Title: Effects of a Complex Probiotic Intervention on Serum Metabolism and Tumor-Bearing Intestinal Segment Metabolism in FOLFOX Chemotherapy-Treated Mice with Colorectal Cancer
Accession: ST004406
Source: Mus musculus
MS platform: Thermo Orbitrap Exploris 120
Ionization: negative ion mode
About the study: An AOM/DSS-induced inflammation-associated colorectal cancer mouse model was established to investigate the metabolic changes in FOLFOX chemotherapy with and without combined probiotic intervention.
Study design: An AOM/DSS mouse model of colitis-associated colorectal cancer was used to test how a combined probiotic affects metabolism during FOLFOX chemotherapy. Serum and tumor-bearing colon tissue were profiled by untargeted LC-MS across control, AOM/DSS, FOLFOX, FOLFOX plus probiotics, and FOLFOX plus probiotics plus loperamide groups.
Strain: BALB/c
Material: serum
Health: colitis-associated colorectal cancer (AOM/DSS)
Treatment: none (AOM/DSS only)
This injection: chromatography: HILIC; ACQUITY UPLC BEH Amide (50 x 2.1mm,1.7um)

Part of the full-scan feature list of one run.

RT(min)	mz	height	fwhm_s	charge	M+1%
3.74	135.029	1.7e5	3	-	-
3.74	677.202	1.5e5	2	-	-
3.74	480.121	1.5e5	3	-	-
3.74	399.004	1.5e5	3	-	-
3.74	339.056	1.2e5	3	-	-
3.74	327.232	1.1e5	6	-	-
3.74	566.169	1.1e5	3	-	-
3.74	367.104	1.0e5	3	-	-
3.74	146.059	1.0e5	3	-	-
3.74	164.038	1.0e5	3	-	-
3.74	215.032	1.0e5	3	-	-
3.74	173.092	8.5e4	4	-	-
3.74	484.166	8.4e4	3	-	-
3.74	236.105	7.6e4	4	-	-
3.74	481.007	6.7e4	3	-	-
3.74	586.085	6.5e4	3	-	-
3.74	191.019	5.9e4	5	-	-
3.74	356.993	5.8e4	3	-	-
3.74	202.071	5.6e4	3	-	-
3.74	420.102	5.4e4	4	-	-
3.74	562.124	5.0e4	3	-	-
3.74	648.173	4.9e4	3	-	-
3.74	115.040	4.8e4	3	-	-
3.74	283.028	4.5e4	3	-	-
3.74	200.032	4.1e4	3	-	-
3.74	249.015	3.0e4	7	-	-
3.74	112.040	2.9e4	4	-	-
3.74	177.040	2.7e4	4	-	-
3.74	155.046	2.7e4	4	-	-
3.74	567.055	2.6e4	3	-	-
3.74	403.049	2.6e4	3	-	-
3.74	424.145	2.6e4	3	-	-
3.74	570.215	2.4e4	3	-	-
3.74	122.024	2.4e4	7	-	-
3.74	160.061	2.3e4	5	-	-
3.74	159.029	2.2e4	6	-	-
3.74	563.009	2.2e4	3	-	-
3.74	212.834	2.2e4	7	-	-
3.74	390.293	2.2e4	26	-	-
3.74	188.103	2.0e4	4	-	-
3.74	207.050	1.9e4	7	-	-
3.75	104.035	1.1e6	3	-	-
3.75	89.024	9.1e5	4	1	3
3.75	171.006	8.2e5	3	-	-
3.75	318.095	7.9e5	3	-	-
3.75	272.085	6.7e5	3	1	8
3.75	402.163	6.6e5	3	1	11
3.75	256.095	5.9e5	3	-	-
3.75	302.100	5.7e5	3	1	9
3.75	193.035	5.6e5	3	1	6
3.75	573.218	5.3e5	2	-	-
3.75	210.053	4.4e5	3	-	-
3.75	101.024	4.1e5	4	1	13
3.75	73.029	4.1e5	3	-	-
3.75	131.046	3.7e5	3	-	-
3.75	319.089	3.4e5	3	-	-
3.75	253.008	3.4e5	3	-	-
3.75	286.101	3.0e5	3	-	-
3.75	398.119	2.9e5	3	1	14
3.75	99.008	2.7e5	3	-	-
3.75	228.063	2.6e5	3	-	-
3.75	197.021	2.6e5	3	-	-
3.75	167.043	2.5e5	6	1	7
3.75	103.040	2.3e5	4	-	-
3.75	203.028	2.1e5	13	-	-
3.75	195.050	2.0e5	4	-	-
3.75	299.096	2.0e5	3	-	-
3.75	595.200	1.9e5	3	-	-
3.75	103.003	1.9e5	4	-	-
3.75	77.054	1.7e5	2	-	-
3.75	154.062	1.7e5	3	-	-
3.75	123.902	1.6e5	4	-	-
3.75	192.988	1.3e5	3	-	-
3.75	74.024	1.2e5	3	-	-
3.75	274.990	1.1e5	3	-	-
3.75	88.040	1.1e5	4	-	-
3.75	112.051	1.1e5	4	-	-
3.75	113.024	1.1e5	4	-	-
3.75	133.014	9.8e4	4	-	-
3.75	112.985	9.5e4	4	-	-
3.75	120.038	8.4e4	3	-	-
3.75	284.089	7.8e4	3	-	-
3.75	257.042	7.6e4	3	-	-
3.75	125.900	7.0e4	4	-	-
3.75	102.056	6.7e4	3	-	-
3.75	119.035	6.5e4	4	-	-
3.75	162.048	6.4e4	9	-	-
3.75	317.001	6.4e4	3	-	-
3.75	285.069	6.3e4	3	-	-
3.75	129.019	6.2e4	4	-	-
3.75	245.075	5.9e4	3	-	-
3.75	279.024	5.8e4	3	-	-
3.75	94.980	5.8e4	4	-	-
3.75	165.040	5.8e4	4	-	-
3.75	142.998	5.5e4	3	-	-
3.75	71.014	5.4e4	3	-	-
3.75	338.097	5.2e4	3	-	-
3.75	506.149	5.2e4	3	-	-
3.75	294.178	5.2e4	6	-	-
3.75	400.098	5.2e4	3	-	-
3.75	109.040	4.9e4	3	-	-
3.75	267.232	4.9e4	6	-	-
3.75	221.154	4.8e4	4	-	-
3.75	283.255	4.8e4	18	-	-
3.75	224.069	4.8e4	3	-	-
3.75	504.083	4.7e4	3	-	-
3.75	163.024	4.7e4	4	-	-
3.75	113.035	4.5e4	2	-	-
3.75	234.998	4.4e4	3	-	-
3.75	231.059	4.4e4	3	-	-
3.75	253.055	4.4e4	4	-	-
3.75	413.104	4.2e4	3	-	-
3.75	98.024	4.1e4	4	-	-
3.75	87.008	4.1e4	4	-	-
3.75	130.050	3.9e4	4	-	-
3.75	90.009	3.9e4	4	-	-
3.75	241.043	3.6e4	3	-	-
3.75	329.086	3.5e4	3	-	-
3.75	174.992	3.4e4	5	-	-
3.75	85.029	3.4e4	3	-	-
3.75	322.112	3.3e4	3	-	-
3.75	149.046	3.2e4	4	-	-
3.75	87.045	2.8e4	3	-	-
3.75	361.072	2.7e4	3	-	-
3.75	173.009	2.7e4	4	-	-
3.75	353.072	2.6e4	3	-	-
3.75	209.045	2.6e4	6	-	-
3.75	105.019	2.5e4	4	-	-
3.75	257.938	2.4e4	5	-	-
3.75	146.024	2.4e4	4	-	-
3.75	129.055	2.4e4	5	-	-
3.75	333.062	2.3e4	3	-	-
3.75	220.082	2.3e4	6	-	-
3.75	205.159	2.1e4	5	-	-
3.75	214.832	2.0e4	5	-	-
3.75	116.035	2.0e4	5	-	-
3.75	331.125	1.9e4	7	-	-
3.75	157.086	1.9e4	7	-	-
3.76	189.012	3.8e5	6	-	-
3.76	131.035	3.0e5	3	-	-
3.76	201.996	1.8e5	4	-	-
3.76	319.026	7.8e4	4	-	-
3.76	487.177	7.7e4	4	-	-
3.76	206.021	7.2e4	5	-	-
3.76	278.012	4.9e4	4	-	-
3.76	231.035	3.7e4	5	-	-
3.76	258.070	3.4e4	4	-	-
3.76	246.013	3.4e4	6	-	-
3.76	220.007	3.0e4	6	-	-
3.76	186.038	2.8e4	18	-	-
3.76	229.043	2.5e4	7	-	-
3.76	111.000	2.3e4	7	-	-
3.76	191.055	2.2e4	7	-	-
3.76	110.024	2.0e4	4	-	-
3.77	188.056	3.7e5	3	-	-
3.77	216.023	1.4e5	10	-	-
3.77	425.122	4.9e4	27	-	-
3.79	121.032	5.1e5	4	-	-
3.79	254.015	3.9e4	31	-	-
3.79	579.037	2.7e4	5	-	-
3.79	450.979	2.5e4	19	-	-
3.80	214.048	4.0e5	4	1	5
3.80	142.051	3.1e4	7	-	-
3.80	299.025	2.3e4	3	-	-
3.80	661.040	2.1e4	5	-	-
3.83	174.040	6.3e5	3	-	-
3.84	404.104	1.3e5	6	1	16
3.84	256.091	5.5e4	10	-	-
3.84	401.129	4.7e4	3	-	-
3.84	278.073	2.4e4	8	-	-
3.84	502.100	2.0e4	5	-	-
3.84	360.076	1.9e4	9	-	-
3.85	174.088	3.3e5	7	1	9
3.85	367.104	2.9e5	3	-	-
3.85	342.139	4.5e4	7	-	-
3.85	196.070	2.3e4	10	-	-
3.85	442.079	2.2e4	6	-	-
3.87	259.065	1.3e5	7	1	6
3.87	131.082	1.1e5	8	-	-
3.87	237.083	6.3e4	7	-	-
3.88	146.046	3.0e5	4	1	5
3.88	237.037	7.1e4	4	-	-
3.88	231.023	4.7e4	4	-	-
3.88	256.044	3.9e4	5	-	-
3.88	674.814	3.0e4	3	-	-
3.88	250.030	3.0e4	6	-	-
3.88	365.058	2.4e4	2	-	-
3.88	338.047	2.4e4	5	-	-
3.88	348.042	2.0e4	28	-	-
3.89	307.114	5.3e4	6	-	-
3.89	335.079	2.7e4	7	1	37
3.94	330.031	3.1e4	26	-	-
3.95	300.085	2.1e5	3	-	-
3.95	226.048	1.8e5	3	-	-
3.98	217.082	2.0e4	5	-	-
3.98	466.953	1.9e4	13	-	-
4.01	133.014	2.0e5	3	-	-
4.01	239.114	1.6e5	3	-	-
4.01	324.092	4.2e4	4	-	-
4.01	508.963	3.0e4	19	-	-
4.01	146.972	1.9e4	19	-	-
4.02	386.032	7.2e4	3	-	-
4.02	312.108	3.6e4	4	-	-
4.02	360.989	1.8e4	19	-	-
4.03	167.931	2.9e4	29	-	-
4.03	442.992	2.6e4	13	-	-
4.03	590.966	2.4e4	19	-	-
4.05	344.957	3.3e4	13	-	-
4.06	225.099	8.9e4	3	-	-
4.06	426.960	4.0e4	19	-	-
4.06	162.939	3.3e4	19	-	-
4.06	247.990	2.7e4	19	-	-
4.06	381.008	2.7e4	15	-	-
4.06	463.011	2.2e4	19	-	-
4.08	236.952	3.9e4	20	-	-
4.09	314.929	3.8e4	11	-	-
4.10	288.949	1.2e6	3	-	-
4.10	133.014	9.8e5	3	-	-
4.10	194.905	8.1e5	3	-	-
4.10	270.938	7.1e5	3	-	-
4.10	286.971	6.4e4	5	-	-
4.12	176.933	2.0e5	4	-	-
4.12	312.880	1.1e5	4	-	-
4.12	114.056	8.3e4	7	-	-
4.12	156.926	8.1e4	4	-	-
4.12	294.886	5.9e4	4	-	-
4.12	196.910	4.8e4	6	-	-
4.12	125.900	4.8e4	7	-	-
4.12	171.102	4.0e4	8	-	-
4.12	134.915	3.8e4	3	-	-
4.12	242.175	3.3e4	7	-	-
4.12	110.024	3.1e4	9	-	-
4.12	242.220	3.1e4	6	-	-
4.12	122.024	3.0e4	10	-	-
4.12	203.067	2.9e4	7	-	-
4.12	130.051	2.8e4	5	-	-
4.12	222.069	2.5e4	18	-	-
4.12	223.027	2.4e4	7	-	-
4.12	116.035	2.3e4	6	-	-
4.12	203.988	2.1e4	12	-	-
4.13	195.926	1.5e6	3	-	-
4.13	141.016	1.5e6	13	-	-
4.13	236.883	1.4e6	3	-	-
4.13	89.024	1.2e6	5	1	4
4.13	259.838	1.2e6	3	-	-
4.13	336.857	1.1e6	3	-	-
4.13	176.916	1.0e6	3	-	-
4.13	254.893	9.5e5	3	-	-
4.13	456.807	8.3e5	4	-	-
4.13	97.959	5.7e5	3	-	-
4.13	314.876	4.2e5	3	-	-
4.13	179.882	4.2e5	3	-	-
4.13	118.942	3.1e5	3	-	-
4.13	232.882	3.0e5	3	-	-
4.13	352.831	3.0e5	3	-	-
4.13	292.894	3.0e5	4	-	-
4.13	103.040	2.7e5	7	-	-
4.13	314.859	2.6e5	5	1	9
4.13	218.904	2.1e5	3	-	-
4.13	73.029	1.8e5	4	-	-
4.13	198.918	1.7e5	3	-	-
4.13	434.826	1.6e5	3	-	-
4.13	458.802	1.6e5	4	-	-
4.13	260.838	1.6e5	3	-	-
4.13	175.936	1.6e5	4	-	-
4.13	330.839	1.5e5	3	-	-
4.13	338.853	1.4e5	3	-	-
4.13	198.927	1.3e5	3	-	-
4.13	112.051	1.2e5	8	-	-
4.13	123.902	1.2e5	5	-	-
4.13	261.834	1.1e5	3	-	-
4.13	178.912	1.0e5	3	-	-
4.13	554.775	1.0e5	3	-	-
4.13	269.248	9.7e4	11	-	-
4.13	102.056	9.0e4	5	-	-
4.13	113.024	8.0e4	7	-	-
4.13	304.235	7.7e4	11	-	-
4.13	180.882	7.6e4	3	-	-
4.13	178.963	7.4e4	4	-	-
4.13	112.985	7.4e4	6	-	-
4.13	147.946	6.9e4	6	-	-
4.13	71.014	6.5e4	4	-	-
4.13	90.009	5.3e4	6	-	-
4.13	254.220	4.8e4	8	-	-
4.13	283.255	4.6e4	5	-	-
4.13	115.040	4.2e4	6	-	-
4.13	87.008	4.2e4	7	-	-
4.13	155.035	3.8e4	17	-	-
4.13	234.879	3.7e4	4	-	-
4.13	203.022	3.0e4	5	-	-
4.13	129.055	3.0e4	8	-	-
4.13	199.170	3.0e4	11	-	-
4.13	95.952	2.7e4	3	-	-
4.13	329.248	2.7e4	5	-	-
4.13	134.047	2.5e4	6	-	-
4.13	160.061	2.3e4	10	-	-
4.13	311.168	2.2e4	7	-	-
4.14	196.885	6.0e5	4	-	-
4.14	472.780	4.9e5	4	-	-
4.14	576.756	4.0e5	4	-	-
4.14	592.729	3.7e5	4	-	-
4.14	158.993	2.9e5	6	-	-
4.14	696.704	1.8e5	4	-	-
4.14	712.678	1.7e5	4	-	-
4.14	130.087	1.4e5	9	-	-
4.14	116.071	1.3e5	7	-	-
4.14	474.777	1.3e5	4	-	-
4.14	578.752	1.2e5	4	-	-
4.14	488.754	1.1e5	4	-	-
4.14	594.727	1.0e5	4	-	-
4.14	608.703	1.0e5	4	-	-
4.14	251.866	1.0e5	4	-	-
4.14	88.040	8.9e4	7	-	-
4.14	277.216	8.5e4	9	-	-
4.14	832.627	8.3e4	3	-	-
4.14	94.980	8.3e4	8	-	-
4.14	714.675	7.7e4	3	-	-
4.14	728.652	7.5e4	4	-	-
4.14	197.884	7.3e4	4	-	-
4.14	257.239	7.0e4	8	-	-
4.14	816.654	6.8e4	3	-	-
4.14	698.700	6.3e4	3	-	-
4.14	111.020	5.4e4	7	-	-
4.14	534.785	5.1e4	3	-	-
4.14	256.960	5.0e4	6	-	-
4.14	75.008	4.4e4	5	-	-
4.14	218.006	3.7e4	14	-	-
4.14	112.040	3.1e4	7	-	-
4.14	610.700	2.9e4	3	-	-
4.14	162.982	2.6e4	6	-	-
4.14	250.144	2.3e4	7	-	-
4.14	199.133	2.2e4	6	-	-
4.14	145.050	2.1e4	8	-	-
4.14	297.279	2.1e4	7	-	-
4.14	182.988	2.0e4	8	-	-
4.14	146.024	1.9e4	9	-	-
4.15	274.103	3.6e5	4	1	14
4.15	254.910	3.3e5	3	-	-
4.15	238.891	1.1e5	6	-	-
4.15	478.789	1.1e5	5	-	-
4.15	272.918	1.0e5	2	-	-
4.15	372.070	8.0e4	3	-	-
4.15	171.910	7.2e4	11	-	-
4.15	374.813	7.1e4	5	-	-
4.15	614.711	6.5e4	5	-	-
4.15	128.035	5.8e4	6	-	-
4.15	218.944	5.3e4	5	-	-
4.15	298.916	5.2e4	3	-	-
4.15	138.970	3.9e4	5	-	-
4.15	105.989	3.8e4	10	-	-
4.15	111.000	2.5e4	6	-	-
4.15	133.106	2.0e4	17	-	-
4.17	348.915	6.8e5	3	1	14
4.17	269.942	6.7e5	3	-	-
4.17	312.855	4.9e5	5	-	-
4.17	310.854	3.5e5	3	-	-
4.17	198.953	3.4e5	4	-	-
4.17	309.855	3.0e5	5	-	-
4.17	271.938	3.0e5	3	1	17
4.17	312.985	2.9e5	3	1	12
4.17	306.856	2.8e5	2	-	-
4.17	240.870	2.2e5	2	-	-
4.17	390.832	2.0e5	2	-	-
4.17	177.003	2.0e5	5	-	-
4.17	311.855	2.0e5	2	-	-
4.17	372.969	1.8e5	2	-	-
4.17	272.935	1.8e5	2	-	-
4.17	260.872	1.7e5	7	-	-
4.17	308.854	1.6e5	5	-	-
4.17	347.919	1.6e5	2	-	-
4.17	238.869	1.5e5	2	-	-
4.17	135.029	1.5e5	3	-	-
4.17	237.870	1.4e5	2	-	-
4.17	392.922	1.4e5	3	-	-
4.17	388.831	1.4e5	2	-	-
4.17	236.987	1.4e5	3	-	-
4.17	220.939	1.3e5	5	-	-
4.17	234.871	1.3e5	2	-	-
4.17	387.832	1.3e5	2	-	-
4.17	116.928	1.2e5	8	-	-
4.17	294.992	1.2e5	2	-	-
4.17	389.832	1.1e5	2	-	-
4.17	200.944	1.1e5	9	-	-
4.17	384.833	9.7e4	2	-	-
4.17	314.946	9.5e4	2	-	-
4.17	276.847	9.1e4	3	-	-
4.17	242.872	8.9e4	2	-	-
4.17	236.870	8.8e4	6	-	-
4.17	392.834	8.7e4	3	-	-
4.17	239.871	8.5e4	2	-	-
4.17	350.858	8.4e4	3	-	-
4.17	426.894	8.0e4	2	-	-
4.17	197.957	7.7e4	3	-	-
4.17	283.067	7.6e4	6	-	-
4.17	351.073	7.5e4	3	-	-
4.17	116.982	7.1e4	5	-	-
4.17	386.831	6.8e4	2	-	-
4.17	311.989	6.5e4	5	-	-
4.17	82.954	6.3e4	3	-	-
4.17	208.937	5.4e4	3	-	-
